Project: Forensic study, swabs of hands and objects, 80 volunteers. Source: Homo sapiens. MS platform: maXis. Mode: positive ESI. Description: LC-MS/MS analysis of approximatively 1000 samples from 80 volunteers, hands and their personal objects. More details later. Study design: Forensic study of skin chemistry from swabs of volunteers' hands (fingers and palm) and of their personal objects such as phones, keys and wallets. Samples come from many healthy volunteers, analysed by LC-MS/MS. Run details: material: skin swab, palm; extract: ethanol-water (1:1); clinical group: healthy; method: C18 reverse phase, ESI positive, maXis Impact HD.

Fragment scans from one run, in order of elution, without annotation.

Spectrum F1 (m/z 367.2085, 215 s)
BEGIN PEAKS
    89.0412 (int. 293)
    211.1236 (int. 257)
    219.0149 (int. 268)
    232.0869 (int. 304)
    248.1269 (int. 253)
    251.1314 (int. 348)
    331.1686 (int. 304)
    356.1648 (int. 271)
    365.1912 (int. 449)
    367.2117 (int. 999)
END PEAKS

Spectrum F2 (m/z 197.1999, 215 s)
BEGIN PEAKS
    79.0039 (int. 182)
    99.0584 (int. 185)
    105.0665 (int. 165)
    141.0883 (int. 168)
    150.0282 (int. 158)
    165.0238 (int. 179)
    175.0781 (int. 230)
    179.1096 (int. 165)
    194.0712 (int. 258)
    197.1976 (int. 999)
END PEAKS

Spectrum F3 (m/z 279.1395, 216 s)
BEGIN PEAKS
    119.0881 (int. 788)
    131.0842 (int. 877)
    162.1001 (int. 932)
    171.0976 (int. 732)
    211.0754 (int. 999)
    235.1648 (int. 955)
    246.1175 (int. 866)
    252.0943 (int. 766)
    257.1187 (int. 755)
    261.1475 (int. 943)
END PEAKS

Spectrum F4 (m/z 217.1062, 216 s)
BEGIN PEAKS
    112.0412 (int. 307)
    131.0564 (int. 407)
    167.0910 (int. 391)
    173.0586 (int. 349)
    186.0555 (int. 349)
    191.0644 (int. 380)
    195.0514 (int. 449)
    201.1060 (int. 465)
    204.0814 (int. 380)
    217.1039 (int. 999)
END PEAKS

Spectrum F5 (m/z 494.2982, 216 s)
BEGIN PEAKS
    87.0510 (int. 520)
    101.0608 (int. 560)
    102.0685 (int. 634)
    118.9515 (int. 503)
    209.0663 (int. 650)
    244.1443 (int. 536)
    421.1760 (int. 999)
    439.2594 (int. 520)
    468.1461 (int. 731)
    491.2619 (int. 723)
END PEAKS

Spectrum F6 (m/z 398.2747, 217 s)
BEGIN PEAKS
    109.0296 (int. 464)
    133.0849 (int. 451)
    144.1077 (int. 528)
    147.1051 (int. 509)
    178.0310 (int. 464)
    214.1701 (int. 535)
    239.1155 (int. 451)
    244.0914 (int. 503)
    381.2488 (int. 999)
    398.2725 (int. 812)
END PEAKS

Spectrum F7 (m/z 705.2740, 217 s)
BEGIN PEAKS
    181.0484 (int. 999)
    182.0490 (int. 116)
    199.0597 (int. 109)
    221.0938 (int. 79)
    261.0913 (int. 79)
    321.1987 (int. 87)
    328.0935 (int. 89)
    329.8855 (int. 82)
    343.1043 (int. 333)
    348.2037 (int. 80)
END PEAKS

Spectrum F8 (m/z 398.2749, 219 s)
BEGIN PEAKS
    103.0747 (int. 444)
    129.0889 (int. 214)
    147.0991 (int. 341)
    193.1530 (int. 166)
    211.0891 (int. 247)
    266.1831 (int. 170)
    345.0065 (int. 202)
    381.2409 (int. 250)
    396.2226 (int. 170)
    398.2766 (int. 999)
END PEAKS

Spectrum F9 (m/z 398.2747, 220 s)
BEGIN PEAKS
    135.0368 (int. 733)
    167.1199 (int. 807)
    168.1024 (int. 754)
    253.0815 (int. 733)
    291.2088 (int. 723)
    297.0523 (int. 807)
    306.1418 (int. 754)
    365.1989 (int. 999)
    379.8548 (int. 861)
    381.2405 (int. 935)
END PEAKS

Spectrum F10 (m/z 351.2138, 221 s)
BEGIN PEAKS
    95.0498 (int. 160)
    114.0872 (int. 155)
    163.1063 (int. 174)
    173.1265 (int. 167)
    234.1172 (int. 155)
    254.0295 (int. 158)
    299.0873 (int. 155)
    317.2031 (int. 151)
    345.1685 (int. 151)
    351.2155 (int. 999)
END PEAKS

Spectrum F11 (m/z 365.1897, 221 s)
BEGIN PEAKS
    89.0599 (int. 547)
    125.0950 (int. 539)
    135.1106 (int. 531)
    152.9790 (int. 547)
    161.0615 (int. 579)
    182.0935 (int. 523)
    191.0807 (int. 595)
    227.1287 (int. 531)
    295.2288 (int. 523)
    349.1799 (int. 999)
END PEAKS

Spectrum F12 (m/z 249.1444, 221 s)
BEGIN PEAKS
    85.0961 (int. 271)
    105.0664 (int. 271)
    163.0708 (int. 391)
    166.0467 (int. 381)
    187.1008 (int. 286)
    209.1092 (int. 311)
    211.1176 (int. 296)
    233.0690 (int. 311)
    242.1263 (int. 311)
    249.1422 (int. 999)
END PEAKS

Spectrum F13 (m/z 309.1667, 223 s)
BEGIN PEAKS
    119.0860 (int. 826)
    121.1076 (int. 962)
    124.1210 (int. 900)
    127.0773 (int. 913)
    187.0683 (int. 826)
    196.0981 (int. 999)
    223.8186 (int. 876)
    224.1548 (int. 851)
    266.1603 (int. 863)
    292.2309 (int. 925)
END PEAKS

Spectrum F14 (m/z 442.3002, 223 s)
BEGIN PEAKS
    103.0726 (int. 303)
    104.0828 (int. 316)
    129.0947 (int. 394)
    133.0835 (int. 239)
    164.1136 (int. 232)
    253.1468 (int. 242)
    349.1657 (int. 229)
    381.1932 (int. 289)
    421.8990 (int. 269)
    442.2993 (int. 999)
END PEAKS

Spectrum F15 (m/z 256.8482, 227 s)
BEGIN PEAKS
    123.1182 (int. 649)
    181.1610 (int. 280)
    193.1358 (int. 459)
    193.1609 (int. 313)
    196.1702 (int. 283)
    202.1057 (int. 999)
    215.9219 (int. 276)
    217.0655 (int. 283)
    247.0693 (int. 544)
    256.8490 (int. 462)
END PEAKS

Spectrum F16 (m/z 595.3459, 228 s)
BEGIN PEAKS
    166.0786 (int. 140)
    180.0977 (int. 117)
    184.0708 (int. 801)
    309.1750 (int. 101)
    345.1819 (int. 419)
    367.1995 (int. 123)
    470.2646 (int. 381)
    471.2596 (int. 224)
    593.3279 (int. 169)
    595.3452 (int. 999)
END PEAKS

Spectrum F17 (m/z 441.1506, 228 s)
BEGIN PEAKS
    100.0739 (int. 737)
    111.0711 (int. 718)
    135.8208 (int. 854)
    217.0861 (int. 776)
    241.1126 (int. 698)
    272.2033 (int. 728)
    425.2650 (int. 767)
    439.2082 (int. 941)
    439.2647 (int. 767)
    441.1454 (int. 999)
END PEAKS

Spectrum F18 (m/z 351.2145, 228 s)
BEGIN PEAKS
    140.0817 (int. 472)
    153.0945 (int. 484)
    162.1126 (int. 484)
    211.1464 (int. 447)
    293.1862 (int. 472)
    294.1946 (int. 440)
    301.1569 (int. 465)
    336.1347 (int. 410)
    349.1971 (int. 546)
    351.2140 (int. 999)
END PEAKS

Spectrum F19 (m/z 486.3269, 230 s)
BEGIN PEAKS
    107.0933 (int. 289)
    132.0823 (int. 289)
    137.0981 (int. 272)
    152.0632 (int. 318)
    165.0936 (int. 297)
    191.0724 (int. 388)
    209.1278 (int. 326)
    451.2386 (int. 285)
    455.1615 (int. 272)
    486.3220 (int. 999)
END PEAKS

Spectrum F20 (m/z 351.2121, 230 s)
BEGIN PEAKS
    163.0417 (int. 214)
    171.1079 (int. 243)
    173.1107 (int. 289)
    205.1183 (int. 214)
    261.1344 (int. 221)
    291.1689 (int. 276)
    293.1182 (int. 234)
    307.1128 (int. 246)
    349.1664 (int. 509)
    351.2090 (int. 999)
END PEAKS

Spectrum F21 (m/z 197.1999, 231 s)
BEGIN PEAKS
    97.1033 (int. 62)
    109.0958 (int. 60)
    110.1072 (int. 63)
    166.0029 (int. 74)
    166.0208 (int. 65)
    166.1104 (int. 64)
    170.1494 (int. 68)
    175.0829 (int. 125)
    176.0707 (int. 72)
    197.1988 (int. 999)
END PEAKS

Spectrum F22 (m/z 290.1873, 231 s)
BEGIN PEAKS
    102.0933 (int. 410)
    111.0777 (int. 394)
    121.0920 (int. 389)
    123.1172 (int. 999)
    145.0466 (int. 446)
    173.1183 (int. 410)
    202.1025 (int. 630)
    223.8187 (int. 420)
    243.1491 (int. 553)
    273.1611 (int. 502)
END PEAKS

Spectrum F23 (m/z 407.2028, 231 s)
BEGIN PEAKS
    138.0655 (int. 377)
    189.1098 (int. 602)
    193.1552 (int. 387)
    202.1068 (int. 391)
    378.1550 (int. 417)
    393.7482 (int. 452)
    404.4586 (int. 367)
    405.2013 (int. 622)
    407.1992 (int. 999)
    407.2064 (int. 437)
END PEAKS

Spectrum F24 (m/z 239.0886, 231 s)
BEGIN PEAKS
    142.8526 (int. 254)
    159.0091 (int. 340)
    159.1183 (int. 294)
    162.0542 (int. 416)
    199.0706 (int. 259)
    203.1356 (int. 269)
    207.0901 (int. 304)
    217.1034 (int. 421)
    219.1144 (int. 274)
    239.0851 (int. 999)
END PEAKS

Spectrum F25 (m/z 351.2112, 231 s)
BEGIN PEAKS
    109.0626 (int. 111)
    125.0957 (int. 90)
    151.0742 (int. 98)
    161.0965 (int. 102)
    182.1093 (int. 95)
    230.1341 (int. 94)
    304.2415 (int. 96)
    305.1819 (int. 95)
    349.2094 (int. 91)
    351.2117 (int. 999)
END PEAKS

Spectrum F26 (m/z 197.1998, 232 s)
BEGIN PEAKS
    93.0660 (int. 329)
    120.8713 (int. 375)
    133.1009 (int. 352)
    156.0255 (int. 300)
    163.0733 (int. 410)
    165.0517 (int. 289)
    168.0275 (int. 416)
    170.1912 (int. 300)
    191.1549 (int. 318)
    197.1992 (int. 999)
END PEAKS

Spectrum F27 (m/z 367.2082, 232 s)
BEGIN PEAKS
    131.0881 (int. 756)
    173.1212 (int. 999)
    181.0450 (int. 873)
    195.1001 (int. 666)
    267.1569 (int. 972)
    305.7904 (int. 684)
    317.1357 (int. 675)
    347.2139 (int. 666)
    359.6884 (int. 666)
    365.1341 (int. 666)
END PEAKS

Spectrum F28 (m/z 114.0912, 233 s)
BEGIN PEAKS
    96.0859 (int. 104)
    114.0913 (int. 999)
END PEAKS

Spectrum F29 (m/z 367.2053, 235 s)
BEGIN PEAKS
    149.0680 (int. 763)
    169.0781 (int. 763)
    238.1066 (int. 752)
    274.0928 (int. 875)
    278.1392 (int. 763)
    293.2173 (int. 808)
    312.1396 (int. 830)
    328.1873 (int. 965)
    365.1518 (int. 987)
    365.2289 (int. 999)
END PEAKS

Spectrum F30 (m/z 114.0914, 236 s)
BEGIN PEAKS
    96.0818 (int. 126)
    114.0906 (int. 999)
END PEAKS
